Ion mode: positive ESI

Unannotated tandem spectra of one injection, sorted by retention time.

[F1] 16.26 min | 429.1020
Top, above 60% of base peak: m/z 147.071
High, 25-60%: m/z 73.051 149.051 324.996
Mid, 5-25%: m/z 93.074 148.072 149.068 150.057 325.991 341.028

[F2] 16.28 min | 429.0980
Top, above 60% of base peak: m/z 73.054 147.070 149.051 324.994
High, 25-60%: m/z 125.093 148.071 207.042 325.995 326.994
Mid, 5-25%: m/z 377.081

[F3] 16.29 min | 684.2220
Top, above 60% of base peak: m/z 341.028
High, 25-60%: m/z 207.039 221.092 342.027
Mid, 5-25%: m/z 73.050 147.071 149.050 267.008 281.058 400.994

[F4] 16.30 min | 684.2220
Top, above 60% of base peak: m/z 341.028
High, 25-60%: m/z 147.071 207.039 221.093 281.059
Mid, 5-25%: m/z 149.052 267.008 324.997 342.029 343.025

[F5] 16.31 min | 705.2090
Top, above 60% of base peak: m/z 705.207
Low, below 5%: m/z 705.130

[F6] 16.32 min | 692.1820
Top, above 60% of base peak: m/z 692.175
Low, below 5%: m/z 108.084 634.344 650.360 690.181

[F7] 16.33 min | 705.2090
Top, above 60% of base peak: m/z 705.206
Low, below 5%: m/z 705.503

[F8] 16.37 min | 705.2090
Top, above 60% of base peak: m/z 705.208
Low, below 5%: m/z 253.950 403.812

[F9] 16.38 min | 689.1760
Top, above 60% of base peak: m/z 689.174

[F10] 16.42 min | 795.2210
Top, above 60% of base peak: m/z 795.222
Low, below 5%: m/z 435.018 735.556

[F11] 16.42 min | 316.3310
Top, above 60% of base peak: m/z 88.080 106.090 316.335
High, 25-60%: m/z 70.070
Mid, 5-25%: m/z 69.044 71.090 102.096 177.098 238.114 298.318

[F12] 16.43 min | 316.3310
Top, above 60% of base peak: m/z 88.080 106.090 316.327
High, 25-60%: m/z 70.068
Mid, 5-25%: m/z 71.086 85.106 89.084 106.909 234.900 298.319
